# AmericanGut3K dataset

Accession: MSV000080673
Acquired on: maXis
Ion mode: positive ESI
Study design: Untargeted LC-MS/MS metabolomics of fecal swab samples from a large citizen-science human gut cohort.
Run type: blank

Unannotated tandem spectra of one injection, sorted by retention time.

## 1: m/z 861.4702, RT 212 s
strong (>30%): 861.476
medium (5-30%): 198.080 302.212 325.074 462.164 489.898 542.247 557.074 584.017 858.522

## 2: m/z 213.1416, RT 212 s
strong (>30%): 213.141
medium (5-30%): 129.049 145.041 195.134
weak (<5%): 90.011 111.036 113.060 159.045 179.100 202.096

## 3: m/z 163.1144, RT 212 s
strong (>30%): 137.057 140.059 151.069 163.117
medium (5-30%): 75.024 107.016 107.053 128.056 152.989 160.074

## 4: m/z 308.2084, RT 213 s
strong (>30%): 121.013 137.009 153.003 155.021 171.014 223.117 239.115
medium (5-30%): 172.012 224.123 291.197

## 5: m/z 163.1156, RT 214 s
strong (>30%): 121.093 130.047 137.059 140.056 149.066 152.987 160.073 163.118
medium (5-30%): 139.984 151.069

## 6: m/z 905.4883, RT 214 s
strong (>30%): 905.487
medium (5-30%): 141.867 194.984 240.096 293.054 334.185 419.138 423.092 498.254 685.242

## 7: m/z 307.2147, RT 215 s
strong (>30%): 171.014 307.211
medium (5-30%): 121.013 137.007 153.002 155.020 172.017 223.118 239.113 289.200

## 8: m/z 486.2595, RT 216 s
strong (>30%): 486.257
medium (5-30%): 75.035 87.056 158.073 176.110 177.113 293.111 461.788 475.766 483.192

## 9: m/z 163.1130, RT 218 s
strong (>30%): 107.057 128.053 130.075 149.064 151.068 160.075 163.115
medium (5-30%): 92.029 97.046 137.047

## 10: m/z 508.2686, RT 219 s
strong (>30%): 508.264
medium (5-30%): 89.061 133.081 174.074 188.100 214.984 461.760 469.163 496.084 505.202

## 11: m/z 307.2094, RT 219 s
strong (>30%): 171.017 223.118 307.213
medium (5-30%): 121.013 137.008 153.004 155.019 224.120 239.112 305.161

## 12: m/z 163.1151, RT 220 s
strong (>30%): 122.035 123.969 128.050 140.058 149.063 151.067 163.117
medium (5-30%): 75.024 95.017 97.044

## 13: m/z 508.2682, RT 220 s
strong (>30%): 508.266
medium (5-30%): 133.084 178.108 210.119 254.142 270.893 275.143 319.094 491.257 506.269

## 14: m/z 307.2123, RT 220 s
strong (>30%): 137.007 153.004 155.019 171.013 307.212
medium (5-30%): 121.012 223.119 239.112 289.206 305.162

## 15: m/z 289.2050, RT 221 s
strong (>30%): 121.014 137.008 153.004 171.013 223.118 239.110
medium (5-30%): 155.018 172.016 221.102 224.120

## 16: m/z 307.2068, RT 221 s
strong (>30%): 171.014 307.211
medium (5-30%): 121.013 137.009 153.003 155.019 173.009 223.116 239.112 240.111

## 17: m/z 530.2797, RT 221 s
strong (>30%): 530.279
medium (5-30%): 166.026 231.045 285.135 393.202 419.942 444.298 484.451 527.772 528.303

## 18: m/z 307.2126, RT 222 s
strong (>30%): 121.014 137.008 171.014 223.118 239.113 307.211
medium (5-30%): 153.004 155.018 172.015 224.118

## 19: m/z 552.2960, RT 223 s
strong (>30%): 552.293
medium (5-30%): 89.061 133.084 245.073 516.070 527.344 532.253 535.971 549.831 550.320

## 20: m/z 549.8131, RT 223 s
strong (>30%): 87.045 133.087 177.111 183.063 285.078 286.936 341.078 448.138 461.145 549.811

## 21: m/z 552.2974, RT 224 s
strong (>30%): 552.295
medium (5-30%): 89.060 177.114 313.216 371.104 461.343 531.247 532.237 549.815 550.300

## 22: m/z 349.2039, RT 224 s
strong (>30%): 185.099 200.109 203.145 227.202 263.161 273.132 283.099 291.156 329.187 347.176

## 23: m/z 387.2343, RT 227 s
strong (>30%): 387.233
medium (5-30%): 178.140 207.134 295.228 344.680 365.353 368.189 385.226 385.254 385.288

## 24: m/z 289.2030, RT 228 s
strong (>30%): 121.013 137.008 153.004 155.020 171.015 223.119 239.114
medium (5-30%): 138.010 172.015 224.121

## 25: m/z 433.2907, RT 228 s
strong (>30%): 433.290
medium (5-30%): 179.000 197.012 213.005 214.987 229.012 267.092 291.114 308.872 431.226

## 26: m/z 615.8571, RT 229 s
strong (>30%): 221.135 243.942 248.918 287.947 309.954 331.954 393.976 413.975 540.003 615.861

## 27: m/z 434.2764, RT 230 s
strong (>30%): 91.056 180.091 194.993 197.012 213.010 214.980 229.000 247.013 289.153 417.245

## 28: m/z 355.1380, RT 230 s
strong (>30%): 339.233 355.135
medium (5-30%): 169.125 197.094 211.135 251.128 295.118 333.053 353.193 353.233

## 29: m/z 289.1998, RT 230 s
strong (>30%): 121.013 137.008 171.014 223.119 239.113
medium (5-30%): 153.004 155.020 156.016 224.118 240.115

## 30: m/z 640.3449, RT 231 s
strong (>30%): 637.862 640.354
medium (5-30%): 332.083 343.021 362.150 415.988 606.928 629.347 637.921 638.323

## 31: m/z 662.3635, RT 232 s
strong (>30%): 662.367
medium (5-30%): 89.060 158.079 186.133 188.101 204.089 242.973 358.250 615.138 633.345

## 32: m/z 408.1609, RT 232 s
strong (>30%): 196.987 199.003 243.209 247.071 265.080 266.072 283.097 326.154 380.981 385.207

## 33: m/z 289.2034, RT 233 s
strong (>30%): 121.013 137.008 153.003 155.019 171.014 223.118 239.116
medium (5-30%): 138.009 172.012 221.102

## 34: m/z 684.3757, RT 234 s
strong (>30%): 684.377
medium (5-30%): 142.086 164.114 195.070 326.140 377.243 636.378 673.399 681.890 682.403

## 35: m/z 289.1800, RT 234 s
strong (>30%): 121.014 137.009 153.004 155.020 171.015 223.119 239.113
medium (5-30%): 172.015 205.109 240.112

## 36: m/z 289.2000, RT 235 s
strong (>30%): 137.009 153.003 171.014 223.118 239.113
medium (5-30%): 121.014 155.019 172.014 224.123 240.114

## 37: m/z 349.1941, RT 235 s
strong (>30%): 185.096 347.182 349.197
medium (5-30%): 93.064 137.012 146.035 155.019 215.000 247.929 259.111

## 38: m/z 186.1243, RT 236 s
strong (>30%): 163.115 181.125
medium (5-30%): 75.025 127.093 145.105 164.117
weak (<5%): 79.021 182.129

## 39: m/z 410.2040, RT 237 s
strong (>30%): 247.069 265.076 283.099 410.206
medium (5-30%): 100.083 284.087 324.369 351.142 367.187 388.976

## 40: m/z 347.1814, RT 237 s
strong (>30%): 347.181
medium (5-30%): 185.099 186.097 199.005 199.130 200.101 202.947 214.998 283.089 287.119

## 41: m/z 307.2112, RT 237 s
strong (>30%): 171.014 223.118 307.212
medium (5-30%): 121.014 137.008 153.002 155.020 239.114 291.195 305.169

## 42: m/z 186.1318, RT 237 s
strong (>30%): 163.115 181.126
medium (5-30%): 93.035 127.096 145.104 164.116 186.132
weak (<5%): 75.025 182.130

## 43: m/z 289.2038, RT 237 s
strong (>30%): 137.008 153.003 155.019 171.014 223.118 239.112
medium (5-30%): 121.013 138.010 172.013 224.121

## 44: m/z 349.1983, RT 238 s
strong (>30%): 349.197
medium (5-30%): 165.810 185.096 186.100 223.117 249.145 263.158 283.093 307.215 347.185

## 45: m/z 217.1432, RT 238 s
strong (>30%): 95.084 103.021 132.939 170.116 177.106 194.082 194.940 195.047 204.097 212.951

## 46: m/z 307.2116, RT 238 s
strong (>30%): 171.014 307.211
medium (5-30%): 121.013 137.009 153.004 155.019 223.118 224.119 239.114 289.200

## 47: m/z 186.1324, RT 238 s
strong (>30%): 163.116
medium (5-30%): 75.026 93.036 127.094 145.105 164.114 181.127 186.132

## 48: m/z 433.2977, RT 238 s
strong (>30%): 197.013 433.298
medium (5-30%): 194.997 196.977 213.010 214.987 228.997 247.012 267.085 268.095

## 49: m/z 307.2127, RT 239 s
strong (>30%): 307.212
medium (5-30%): 121.013 137.008 153.004 155.018 171.014 223.119 239.112 289.201 305.174

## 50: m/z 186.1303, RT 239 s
strong (>30%): 163.115 181.125 186.132
medium (5-30%): 75.025 107.052 127.094 145.104 164.117
weak (<5%): 79.022 182.127

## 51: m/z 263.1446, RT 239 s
strong (>30%): 200.099
medium (5-30%): 107.001 125.012 163.116 191.096 200.072 201.096 245.151 261.134 263.148

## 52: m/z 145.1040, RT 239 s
strong (>30%): 121.966
medium (5-30%): 131.962
weak (<5%): 123.965

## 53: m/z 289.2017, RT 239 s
strong (>30%): 137.009 153.004 155.019 171.014 223.119 239.113
medium (5-30%): 121.015 172.013 205.108 224.122

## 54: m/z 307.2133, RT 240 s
strong (>30%): 171.014 307.211
medium (5-30%): 121.015 137.008 153.003 155.018 223.118 224.120 239.114 305.173

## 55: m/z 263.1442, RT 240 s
strong (>30%): 158.053 200.098
medium (5-30%): 95.049 125.010 166.056 167.057 189.054 201.096 209.104 261.131

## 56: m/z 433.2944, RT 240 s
strong (>30%): 179.004 197.014 229.004 433.299
medium (5-30%): 180.982 194.996 198.019 210.993 213.008 214.986

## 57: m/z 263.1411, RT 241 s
strong (>30%): 200.100
medium (5-30%): 158.051 167.055 191.095 201.098 209.104 263.145
weak (<5%): 161.134 230.099 254.136

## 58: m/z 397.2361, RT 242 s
strong (>30%): 395.218 397.239
medium (5-30%): 147.100 193.085 193.123 272.133 299.160 375.359 375.862 377.219

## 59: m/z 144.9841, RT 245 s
strong (>30%): 121.966
medium (5-30%): 131.961 144.982

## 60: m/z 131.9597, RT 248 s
strong (>30%): 121.967
medium (5-30%): 86.097 98.953 113.095 122.019 123.962 131.962

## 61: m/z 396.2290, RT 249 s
strong (>30%): 221.156 283.138 295.059 299.155 309.166 325.166 343.180 378.190 388.223 396.231

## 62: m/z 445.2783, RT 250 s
strong (>30%): 445.280
medium (5-30%): 133.060 196.968 221.072 228.079 263.166 337.965 367.745 369.229 418.077

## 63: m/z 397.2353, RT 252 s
strong (>30%): 397.235
medium (5-30%): 146.090 168.038 187.055 295.755 345.233 366.995 379.213 380.227 395.216

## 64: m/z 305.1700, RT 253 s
strong (>30%): 305.170
medium (5-30%): 133.094 137.093 166.944 198.940 235.965 271.109 273.083 300.686 303.128

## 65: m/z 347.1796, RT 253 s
strong (>30%): 83.963 99.047 123.973 151.102 159.120 190.023 219.131 271.180 345.134 345.164

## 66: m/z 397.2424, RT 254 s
strong (>30%): 395.223 397.238
medium (5-30%): 118.001 299.163 395.170
weak (<5%): 199.078 209.117 325.985 377.002 379.310

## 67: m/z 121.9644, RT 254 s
strong (>30%): 121.966
weak (<5%): 113.962

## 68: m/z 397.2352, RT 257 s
strong (>30%): 395.226 397.238
medium (5-30%): 133.970 158.986 171.077 173.081 199.075 299.162 347.676 377.155

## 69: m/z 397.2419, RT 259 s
strong (>30%): 395.221 397.237
medium (5-30%): 136.932 299.162 395.162
weak (<5%): 211.133 275.075 329.099 339.674 353.174

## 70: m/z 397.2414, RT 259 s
strong (>30%): 395.223 397.241
medium (5-30%): 109.032 199.065 223.125 288.192 299.149 299.168 309.122 395.164

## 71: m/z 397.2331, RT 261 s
strong (>30%): 395.226 397.238
medium (5-30%): 109.101 207.108
weak (<5%): 81.068 199.076 247.084 293.098 335.147 367.996

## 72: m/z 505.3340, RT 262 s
strong (>30%): 505.334
medium (5-30%): 218.001 249.144 343.174 388.197 466.093 486.327 503.323
weak (<5%): 247.927 337.215

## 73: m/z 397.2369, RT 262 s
strong (>30%): 395.220 397.236
medium (5-30%): 101.094 123.076 146.084 167.081 260.140 379.222 379.304
weak (<5%): 197.075

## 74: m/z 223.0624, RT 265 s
strong (>30%): 118.997 128.056 152.040 155.109 155.983 180.178 184.097 185.041 186.997 209.008

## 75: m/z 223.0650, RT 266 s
strong (>30%): 178.126 209.012 223.066
medium (5-30%): 118.043 136.055 150.137 185.103 196.971 205.205 210.010

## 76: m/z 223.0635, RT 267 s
strong (>30%): 209.012 223.064
medium (5-30%): 89.016 119.048 120.055 133.854 174.092 191.005 207.028 208.030

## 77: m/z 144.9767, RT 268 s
strong (>30%): 121.966
medium (5-30%): 131.961

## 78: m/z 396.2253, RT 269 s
strong (>30%): 396.222
medium (5-30%): 95.013 101.096 129.066 191.152 268.218 291.066 359.431 379.223 381.240

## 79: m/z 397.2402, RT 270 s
strong (>30%): 395.221 397.237
medium (5-30%): 199.073 395.168
weak (<5%): 101.097 195.119 299.178 315.161 356.993 380.321

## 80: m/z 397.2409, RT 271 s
strong (>30%): 395.219 397.238
weak (<5%): 143.084 172.104 199.079 247.038 256.101 323.150 374.225 394.720

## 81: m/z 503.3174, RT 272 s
strong (>30%): 503.320
medium (5-30%): 142.083 148.083 167.072 250.884 296.918 310.178 428.106 471.248 472.127

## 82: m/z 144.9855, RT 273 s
strong (>30%): 121.966 144.982
medium (5-30%): 131.962

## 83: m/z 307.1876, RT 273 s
strong (>30%): 305.171 307.185
medium (5-30%): 113.057 161.128 163.001 181.132 182.147 221.107 251.117 291.192

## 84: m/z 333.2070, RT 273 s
strong (>30%): 135.122 143.060 152.045 153.130 163.105 218.132 227.198 289.172 302.675 331.212

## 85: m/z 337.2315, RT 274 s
strong (>30%): 335.220 337.233
medium (5-30%): 86.100 96.087 125.020 127.073 197.043 284.102 301.110 303.153

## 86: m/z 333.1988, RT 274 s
strong (>30%): 83.087 95.077 135.117 145.021 191.144 223.139 227.201 255.071 317.689 331.199

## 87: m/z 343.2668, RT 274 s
strong (>30%): 95.087 325.257 341.275 343.268
medium (5-30%): 77.005 81.068 135.108 309.206 327.267 341.244

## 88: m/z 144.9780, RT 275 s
strong (>30%): 121.966 144.982
medium (5-30%): 131.963
weak (<5%): 123.964

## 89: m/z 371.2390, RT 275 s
strong (>30%): 95.051 371.240
medium (5-30%): 77.006 183.088 221.158 239.096 295.153 337.188 337.218 369.219

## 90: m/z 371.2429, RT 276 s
strong (>30%): 371.240
medium (5-30%): 81.074 109.060 239.122 293.163 337.222 339.007 353.293 355.228 369.229

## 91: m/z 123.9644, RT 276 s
strong (>30%): 123.964
medium (5-30%): 78.034 80.932 90.947 117.956
weak (<5%): 85.028

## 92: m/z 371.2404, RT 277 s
strong (>30%): 371.239
medium (5-30%): 125.023 158.122 171.047 211.170 337.226 353.211 355.228 369.226 369.292

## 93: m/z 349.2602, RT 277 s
strong (>30%): 99.080 107.049 199.171 220.185 227.160 263.154 313.668 344.246 347.146 347.185

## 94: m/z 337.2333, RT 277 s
strong (>30%): 335.222 337.235
medium (5-30%): 95.011 110.039 159.085 221.154 223.122 235.130 250.066 257.104

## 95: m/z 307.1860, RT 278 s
strong (>30%): 307.189
medium (5-30%): 305.166
weak (<5%): 83.051 121.013 193.093 199.176 214.968 249.136 291.195 305.216

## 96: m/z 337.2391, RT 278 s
strong (>30%): 335.219 337.237
medium (5-30%): 107.083 143.090 149.032 165.053 191.148 253.147 299.227 319.219

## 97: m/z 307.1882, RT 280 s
strong (>30%): 307.190
medium (5-30%): 83.048 114.952 171.120 201.185 231.138 289.197 291.195 303.032 305.167

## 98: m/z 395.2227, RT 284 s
strong (>30%): 395.224
medium (5-30%): 278.148
weak (<5%): 121.100 125.966 129.061 137.131 147.079 214.761 305.079 321.323

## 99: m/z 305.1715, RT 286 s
strong (>30%): 79.020 97.104 133.084 141.158 160.047 167.100 208.051 303.111 303.149 303.189

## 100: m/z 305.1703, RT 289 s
strong (>30%): 305.169
medium (5-30%): 83.086 95.086 100.000 194.014 203.144 213.247 251.198 269.218 277.112

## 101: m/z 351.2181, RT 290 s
strong (>30%): 351.213
medium (5-30%): 193.082 195.104 207.101 233.147 237.100 237.123 263.160 267.169 349.195

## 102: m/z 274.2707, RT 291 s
strong (>30%): 274.274
medium (5-30%): 95.048 149.134 164.078 165.166 203.115 238.130 239.166 242.075 257.232

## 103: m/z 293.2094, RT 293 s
strong (>30%): 293.207
medium (5-30%): 81.067 107.086 135.119 165.127 238.143 250.154 268.072 290.903 291.210

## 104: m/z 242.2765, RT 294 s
strong (>30%): 81.029 95.011 116.008 127.077 141.126 167.087 189.086 195.175 219.136 223.171

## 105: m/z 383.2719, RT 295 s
strong (>30%): 381.240
medium (5-30%): 119.087 144.986 158.924 267.955 291.069 300.149 363.738 374.983 381.188

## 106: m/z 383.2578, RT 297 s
strong (>30%): 381.245 383.261
medium (5-30%): 151.116 158.071 223.094 241.065 255.027 299.172 302.824 381.184

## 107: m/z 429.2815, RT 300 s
strong (>30%): 429.283
medium (5-30%): 130.155 143.073 165.102 267.084 379.190 399.897 426.254 427.220 427.299

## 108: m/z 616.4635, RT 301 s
strong (>30%): 117.091 227.926 228.910 243.943 245.939 246.921 287.947 477.993 540.008 616.472

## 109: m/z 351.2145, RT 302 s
strong (>30%): 349.192 351.216
medium (5-30%): 121.064 181.146 207.099 223.106 237.102 263.162 292.200 333.200

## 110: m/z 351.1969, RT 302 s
strong (>30%): 207.098 235.129 237.102 249.109 249.150 263.160 265.138 291.187 349.188
medium (5-30%): 220.106

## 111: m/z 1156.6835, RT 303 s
strong (>30%): 1156.681
medium (5-30%): 212.165 327.172 338.211 425.242 454.267 538.325 556.325 669.418 945.518

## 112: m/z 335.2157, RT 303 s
strong (>30%): 333.201 335.218
medium (5-30%): 279.232
weak (<5%): 81.072 91.053 145.077 151.095 264.166 318.225 326.225

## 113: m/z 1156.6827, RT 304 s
strong (>30%): 425.239 1156.685
medium (5-30%): 212.162 426.254 538.323 556.333 601.364 669.416 945.517 946.572

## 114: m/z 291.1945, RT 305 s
strong (>30%): 291.196
medium (5-30%): 93.072 149.061 165.122 203.251 218.105 252.179 274.140 279.233 281.187

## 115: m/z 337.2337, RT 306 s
strong (>30%): 335.219 337.234
medium (5-30%): 151.102
weak (<5%): 125.132 193.101 195.099 212.112 249.075 268.790 317.212

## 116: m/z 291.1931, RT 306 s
strong (>30%): 291.192
medium (5-30%): 107.049 163.077 169.160 179.108 219.215 228.209 258.129 266.741 273.218

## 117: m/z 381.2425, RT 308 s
strong (>30%): 381.243
medium (5-30%): 81.070 177.095 193.046 221.953 261.137 311.054 338.059 345.151 379.221

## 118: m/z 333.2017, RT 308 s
strong (>30%): 333.204
medium (5-30%): 95.084
weak (<5%): 121.102 123.122 227.196 289.046 289.135 297.253 317.215 331.189
